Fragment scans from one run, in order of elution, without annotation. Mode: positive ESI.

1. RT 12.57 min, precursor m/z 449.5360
184.1929 10
211.9273 30
251.0750 17
310.3638 100
311.3408 12
312.3745 15
313.2711 45
337.1671 13
359.2406 9
370.2154 14
385.1311 9
387.1558 35
388.1854 33
390.8040 10
402.9803 31
404.0959 12
405.1991 12
408.1519 8
412.1707 13
414.3037 10
421.2557 9
427.5199 9
429.0550 13
430.1967 23
431.0281 9
431.3820 22
432.2110 26
433.3593 26

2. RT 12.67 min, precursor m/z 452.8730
172.2078 7
184.1635 5
312.3746 100
313.3309 22

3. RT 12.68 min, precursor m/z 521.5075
153.0724 7
165.0581 9
177.1111 7
189.1013 4
201.1700 13
245.1468 5
337.1479 9
367.2182 100
368.2299 34
385.1736 28
386.1595 8
503.1996 41
504.2419 15

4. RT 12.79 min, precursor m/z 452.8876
310.3871 12
312.3844 100
313.3862 25
411.1714 6
413.1815 10
433.2757 4
434.3306 4

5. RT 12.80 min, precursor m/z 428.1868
154.0844 10
166.0994 7
175.1213 9
180.1184 14
198.1051 7
225.1534 8
227.1565 9
229.1673 7
243.1700 26
244.1920 8
247.1430 7
257.2136 9
275.0061 5
300.2394 6
301.2328 5
311.1774 5
315.1833 6
329.1816 32
354.2077 4
368.2056 5
382.1862 6
392.2164 25
393.0882 5
400.1938 20
409.2817 25
410.2294 100
411.2594 31
412.3101 5

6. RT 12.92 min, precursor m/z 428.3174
160.0844 10
178.1110 10
215.1709 11
217.0782 6
225.1346 6
229.1729 10
243.0848 8
257.0494 10
267.1763 9
285.1487 30
287.1944 6
301.1850 16
303.1808 30
329.2023 21
339.2858 7
340.1901 6
380.1970 6
381.1787 17
383.3282 11
386.2166 7
387.1788 13
391.2351 16
392.3687 17
399.3094 7
400.2900 25
409.2585 100
410.2634 96
411.3857 24

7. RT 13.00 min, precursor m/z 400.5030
142.1412 4
201.1214 5
215.2098 5
217.1879 7
233.2650 5
316.1892 6
326.1964 5
330.1521 10
382.2648 100
383.2583 30

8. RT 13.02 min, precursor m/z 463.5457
194.0711 8
245.1010 7
276.1468 4
304.9819 7
324.2907 5
329.0833 5
355.2065 100
356.2024 34
357.1693 4
393.2357 6
419.3280 6
420.1376 5
421.2899 6
441.2833 6
442.7720 13
445.1874 15
446.0237 6
446.3488 5
447.0164 7
447.4164 5

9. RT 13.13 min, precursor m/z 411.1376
125.1663 5
171.1800 5
173.1008 8
190.1006 7
191.1981 9
213.0400 11
227.2099 7
241.1888 6
243.1593 6
251.2456 5
265.0894 9
267.1512 18
268.1901 5
269.1752 17
283.2026 8
284.1699 5
285.1105 12
287.1638 16
309.2662 12
323.1529 14
327.2024 10
339.1793 6
373.2554 6
375.3044 6
391.2677 35
392.0844 15
393.2791 100
394.2439 25

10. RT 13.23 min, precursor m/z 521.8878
201.1693 4
365.2598 24
366.2782 4
367.2066 32
368.1990 7
381.3073 6
385.2103 7
403.2639 19
463.2773 100
464.2918 13
503.2893 8

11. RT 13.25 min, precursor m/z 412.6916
163.1675 7
173.0480 9
187.0968 6
191.0996 16
201.1334 6
209.0552 6
227.1122 8
231.0662 13
245.0293 6
259.1844 8
267.1390 11
269.1926 22
271.2344 6
280.1061 6
285.1536 14
286.1846 6
287.1218 6
313.2894 6
315.2870 6
323.1876 9
341.3622 7
353.2732 20
354.1514 10
375.3297 8
393.2870 79
394.3166 29
395.3234 100
396.2788 9

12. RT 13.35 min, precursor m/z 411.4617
211.1220 21
215.1150 18
227.1198 20
243.1402 25
245.1620 29
251.1694 22
253.1642 23
267.1794 78
268.1680 20
269.1520 38
271.1033 22
285.1402 73
286.2201 21
287.1797 100
291.2300 20
301.1832 23
309.1752 35
313.2141 17
315.1531 42
323.1988 22
329.2313 17
341.2184 48
342.2312 17
353.3128 32
375.2492 33
393.2843 97
394.2879 41
395.2958 25

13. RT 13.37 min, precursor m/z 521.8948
165.0201 7
201.1409 12
245.0909 5
337.1815 8
367.2058 100
368.2009 27
369.1818 4
379.2638 5
385.1886 19
386.2231 11
463.2900 8
475.4112 11
503.2227 35
504.2328 15

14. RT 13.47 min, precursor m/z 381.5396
197.2089 30
201.1460 20
227.1947 100
228.2370 7
239.1456 15
271.1472 88
313.2722 79
363.3981 10
363.8038 96

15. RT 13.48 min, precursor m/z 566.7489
341.3090 80
342.2718 19
385.7491 7
386.2204 6
387.2489 100
387.7410 48
388.2218 42
388.6746 8
389.2630 7
415.2698 4
507.1595 12

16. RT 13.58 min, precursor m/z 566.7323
254.1197 4
341.3063 80
342.3082 15
359.2976 5
385.7448 7
386.2744 6
386.7379 4
387.2493 100
387.7465 46
388.2287 74
388.7104 18
389.1864 7
415.1950 5
489.2216 4
507.2091 7
509.2537 6
550.3237 4
551.3074 9

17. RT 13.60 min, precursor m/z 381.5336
138.0843 20
157.0785 13
182.1447 45
185.1153 15
201.2097 46
227.1926 100
228.2072 34
239.2076 15
241.2720 21
243.1467 15
265.2094 13
269.1180 19
272.2091 13
286.0776 15
299.1546 17
324.1271 31
326.0849 15
338.9619 23
339.1499 17
340.1655 20
347.1470 21
349.9295 26
362.2404 23
363.3204 18
364.1471 16
365.1474 15
374.8680 13
377.3033 16

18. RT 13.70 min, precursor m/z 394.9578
173.1465 14
185.2033 7
199.1391 13
211.1620 13
213.1206 10
227.1748 6
241.1536 10
251.1686 32
253.2537 8
267.1622 28
268.1682 100
269.1725 64
270.2149 16
271.2153 12
283.1923 12
293.1630 33
297.2127 9
307.1909 15
308.2240 7
309.2065 12
311.2252 72
312.1935 13
323.2126 6
325.2336 16
335.2546 17
375.2562 11
377.2924 70
378.2979 17

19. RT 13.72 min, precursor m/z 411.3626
161.1625 10
173.1332 10
191.1093 10
205.1398 11
227.1405 12
231.1525 16
241.1660 11
245.1508 9
251.1884 21
267.1453 21
269.1800 44
271.1820 14
283.2414 17
284.1160 27
285.1629 100
286.1932 24
287.1826 76
288.2397 14
309.2662 8
313.2562 8
323.1421 8
327.2122 13
341.2045 46
353.2794 22
375.2276 10
391.2682 13
393.2808 49
394.2983 11

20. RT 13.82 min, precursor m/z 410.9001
133.1140 6
189.0726 15
215.1419 4
217.0808 5
229.1888 9
231.1614 4
255.1725 4
257.1606 9
267.1272 8
269.2094 9
283.1503 28
284.2083 12
285.1394 100
286.1504 16
287.1378 12
293.2172 4
297.1796 6
307.1522 5
325.1558 7
339.1830 24
340.2035 8
391.2607 22
392.2407 7
393.2847 7

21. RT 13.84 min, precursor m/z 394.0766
149.1441 16
151.1351 14
173.1320 17
195.1018 13
199.1381 28
213.1870 14
227.1582 11
239.1996 10
249.0941 10
251.2055 18
253.1660 11
265.2379 12
267.1466 41
268.1627 100
269.1665 55
270.2101 11
283.2958 12
293.1226 20
297.1407 14
307.2125 17
309.2091 16
311.2055 36
313.1328 10
323.1974 10
325.2845 19
335.2362 22
375.2843 73
377.3344 65

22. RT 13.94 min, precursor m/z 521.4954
165.0437 6
189.0714 5
191.0358 4
201.1783 14
203.1265 5
217.1350 4
245.0765 5
337.1832 9
367.1842 100
368.2305 26
379.1429 6
385.1917 35
386.1694 15
418.1938 5
475.4109 46
476.3788 13
477.4147 6
503.2124 36
504.1985 15

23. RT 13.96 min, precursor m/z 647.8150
235.0371 11
291.1016 10
329.1095 14
347.1378 15
367.1678 5
385.1863 29
386.2070 11
441.2730 100
442.2574 25
527.3307 5
535.2831 11
591.2968 46
592.3359 19
630.3239 4
631.4186 5

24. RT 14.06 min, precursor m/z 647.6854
235.0999 8
273.0643 4
291.1257 8
329.1784 8
347.1495 9
385.2029 34
386.2302 9
423.2542 5
441.2688 100
442.2562 29
527.3300 57
528.3329 17
529.4080 6
535.2914 9
567.3697 9
591.3514 47
592.3729 17
601.3705 5
645.4235 32

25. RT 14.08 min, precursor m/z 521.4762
153.0714 5
165.0258 6
167.0905 6
177.0549 4
201.1414 11
215.1376 4
245.1230 6
298.3349 10
337.2192 12
367.2049 100
368.2346 29
379.1552 6
385.1902 29
386.2557 9
418.2332 5
473.2998 5
474.2640 33
475.3357 36
476.3415 9
503.2015 33
504.2241 9

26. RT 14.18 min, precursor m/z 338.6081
107.1317 5
121.1144 6
125.1634 5
135.0841 15
137.1283 6
149.1801 17
163.1584 12
177.1763 4
191.1484 4
205.1754 10
212.1259 10
219.1537 4
226.2230 11
233.2431 6
240.2516 7
247.2090 7
254.2463 8
268.2165 5
282.3263 4
303.2704 100
304.2952 22
320.3138 4
321.3021 87
322.3006 23

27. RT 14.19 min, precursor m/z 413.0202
170.9834 5
189.1047 6
201.0363 4
251.1241 7
259.1288 7
267.1024 7
269.0858 14
287.1890 7
298.2580 5
301.1072 20
335.2695 4
353.3091 4
367.2298 5
375.2414 7
392.1679 5
393.2766 100
394.2655 38
395.3963 11
396.4002 5

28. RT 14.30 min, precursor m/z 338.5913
121.1431 8
135.1196 8
149.1542 7
163.1731 10
177.1832 7
191.1377 6
205.1914 7
207.0758 4
209.1512 4
219.1840 5
226.2358 5
240.2626 9
296.3218 5
303.2874 100
304.3015 25
321.3049 94
322.3011 15

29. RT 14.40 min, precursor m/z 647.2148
385.2559 7
441.2777 10
442.1872 4
463.3286 9
464.2214 4
519.2437 6
520.2333 6
527.3763 34
528.3995 8
591.2725 5
645.3599 100

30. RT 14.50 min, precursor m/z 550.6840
298.3011 100
299.3496 16
357.1139 4
367.2272 15
385.1673 13
465.2809 4
485.2405 14
486.2669 6
504.2043 11
505.3204 12
513.2206 7
531.2197 30
532.1785 11
532.3981 7
534.1913 5

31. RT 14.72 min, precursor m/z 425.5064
135.1249 9
224.1781 9
225.0528 14
231.0815 14
239.0509 14
244.1179 18
244.2601 10
247.0955 20
263.1179 21
265.1712 9
273.0217 11
283.1229 9
284.3459 11
301.0919 12
311.3030 9
353.1470 10
361.1793 9
363.3036 9
378.2104 13
380.3635 13
383.1535 10
389.2403 16
392.3685 20
406.2977 21
407.2341 100
408.2585 34
409.3878 18
423.4582 12

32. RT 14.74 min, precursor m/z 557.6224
260.0465 19
283.2376 19
310.2143 15
371.2163 69
373.1931 15
375.1795 16
383.1783 23
417.1330 16
431.1747 100
432.2854 36
433.2243 15
465.2118 14
471.2774 18
499.2725 15
511.3214 30
512.5516 13
513.1810 16
513.4220 25
514.2101 18
515.1147 20
521.3807 18
526.4540 14
527.0475 16
538.4435 44
539.3842 48
540.2958 21
541.2861 35
549.5428 29

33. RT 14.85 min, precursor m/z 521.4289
145.1310 4
165.0912 5
177.0110 6
191.0557 5
201.1494 12
245.0888 5
337.1818 10
367.1808 100
368.2304 25
379.1929 4
385.2059 28
386.1827 7
503.2267 28
504.1892 13

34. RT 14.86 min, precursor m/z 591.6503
295.2363 11
296.2983 18
309.3748 100
309.7842 13
327.1814 15
336.1596 9
340.3670 9
355.0530 9
378.8260 11
401.3973 11
413.3031 8
437.2273 13
447.1105 12
464.2224 16
533.3651 9
549.2030 15
550.2095 12
555.2103 9
556.4949 8
556.7394 11
571.3423 10
572.0371 14
572.4061 9
572.6330 22
573.4240 26
574.3771 23
575.4335 17
589.3682 87

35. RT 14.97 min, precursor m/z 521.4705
165.0374 8
177.1007 10
201.1743 12
217.1292 4
245.0200 4
337.0834 6
367.1902 100
368.1925 24
385.1898 24
386.1839 9
503.2309 36
504.2607 11

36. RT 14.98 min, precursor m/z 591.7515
241.2439 30
308.3656 22
309.1663 51
310.2989 77
311.1813 34
315.1529 41
320.2166 29
363.1743 22
447.3188 28
461.2589 24
503.1784 25
505.6792 33
517.3968 23
518.8655 23
521.0542 23
528.3721 41
544.4995 31
545.3612 50
546.9315 29
547.2650 64
549.2953 25
554.0222 27
572.3748 100
573.3209 84
574.4139 57
575.0482 49
575.3923 50
590.1642 30

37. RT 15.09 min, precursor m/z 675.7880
291.2408 5
329.1304 5
339.2092 8
350.2719 5
376.3655 8
389.1344 68
390.1360 19
403.0222 10
419.1250 40
420.2149 19
421.0834 9
494.4282 9
523.2413 7
525.5844 5
541.3104 100
542.2686 26
543.2065 6
563.2185 19
565.2100 5
606.6158 7
630.5765 5
632.0219 5
632.8346 6
642.3097 15
645.3627 14
656.4308 8
657.2741 29
658.4744 24

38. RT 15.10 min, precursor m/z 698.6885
279.1029 5
367.3140 5
385.2833 36
386.2814 13
501.2939 100
502.2987 41
515.2070 6
517.2621 10
519.3108 71
520.3131 14
533.1274 9
635.3579 4
652.9716 9
653.3792 39
654.3195 20

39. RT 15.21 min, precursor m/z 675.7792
218.0035 14
263.2216 20
336.1180 15
350.0602 14
350.2135 10
389.1122 42
408.2701 13
419.1425 66
420.2105 15
463.2465 16
489.3629 10
493.2408 9
522.2787 10
541.2974 100
542.3062 44
543.3104 12
549.1757 19
563.2086 61
564.2292 10
605.3658 9
631.3964 11
642.2895 25
645.3599 13
655.5065 12
657.0750 13
657.3882 18
658.3608 14
673.5095 37

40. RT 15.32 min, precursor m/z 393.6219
173.0732 6
199.0870 7
211.1447 5
213.1148 5
251.1194 5
267.1562 26
268.1683 100
269.1315 29
270.1458 5
283.2614 8
291.1417 5
309.2073 7
335.2457 18

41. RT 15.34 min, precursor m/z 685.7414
196.0843 38
314.0844 22
337.1153 25
345.2625 74
415.2102 36
423.1469 30
426.3916 4
427.3348 14
433.2094 76
447.1467 27
552.2777 100
620.2410 26
634.5839 16
640.1620 70
641.3022 6
668.3973 27
669.3348 28
671.7713 40
683.1462 23
683.4926 52

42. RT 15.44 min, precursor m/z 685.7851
360.8364 37
390.4099 7
427.3970 23
429.1311 28
434.2125 18
466.3055 36
477.4281 16
487.0850 26
491.3066 17
503.1498 10
559.2122 17
565.4924 17
571.5232 17
586.2097 14
612.4284 21
615.4608 17
629.3342 25
640.3536 100
641.1522 23
642.3030 21
643.1718 7
654.8971 62
668.2723 8
680.7725 38
681.2109 57
681.5584 20
682.5850 17
683.6785 29

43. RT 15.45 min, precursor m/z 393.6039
199.1082 9
211.1021 6
225.1929 4
251.1408 5
267.1625 19
268.1425 100
269.1839 28
270.1712 6
309.2083 7
335.2557 13

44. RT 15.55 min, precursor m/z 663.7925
495.2506 20
496.2673 5
549.3013 5
551.3078 68
552.2860 22
553.2765 7
607.3089 100
608.2908 37
609.3189 6

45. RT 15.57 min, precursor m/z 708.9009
607.3580 26
608.3639 13
663.3771 100
663.6570 5
664.3312 44
665.3422 5

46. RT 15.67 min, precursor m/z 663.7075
336.1922 6
495.2464 18
496.3060 5
549.2377 6
550.2323 6
551.2786 62
552.2614 27
553.2902 6
607.3224 100
608.3102 38
609.2643 5

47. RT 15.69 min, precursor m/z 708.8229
607.3301 22
608.3273 10
663.3934 100
664.3325 44
665.3123 5

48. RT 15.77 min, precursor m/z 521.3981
165.0788 7
201.1517 7
203.1356 5
337.2096 9
367.1853 100
368.2190 29
385.2079 26
503.1726 26
504.2730 9

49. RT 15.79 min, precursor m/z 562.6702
265.2052 9
266.1920 7
278.3015 14
279.2492 7
283.3490 6
294.2534 32
296.2974 100
297.3297 26
306.2533 57
307.2708 18
312.2570 38
313.2126 7
314.3346 12
338.1356 9
417.2644 5
478.4801 5
544.4792 22
545.5240 22
553.8044 4

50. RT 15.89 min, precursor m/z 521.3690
167.1054 4
201.1559 5
337.2098 8
367.1955 100
368.2057 23
369.1682 6
385.1969 23
386.1656 9
503.2304 23
504.2115 12

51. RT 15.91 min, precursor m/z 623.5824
313.2477 6
337.2460 27
338.2853 10
341.2293 4
367.2827 18
373.6781 4
387.0845 5
391.2265 8
401.1179 5
429.2455 4
449.4279 4
490.2947 11
507.2430 5
519.3856 28
520.2874 6
547.3573 35
548.3185 4
551.1725 4
551.5040 7
552.4413 6
577.4176 7
581.2904 5
587.4982 5
600.4482 7
606.4471 5
607.4200 4
617.4255 6
621.4742 100

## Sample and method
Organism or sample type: Fungi
Acquired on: amaZon X
Preparation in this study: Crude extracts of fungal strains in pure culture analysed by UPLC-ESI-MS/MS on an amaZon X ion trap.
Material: crude extract of pure fungal culture
Method: UPLC-ESI-MS/MS, amaZon X
Setting: root endosphere isolate
Study: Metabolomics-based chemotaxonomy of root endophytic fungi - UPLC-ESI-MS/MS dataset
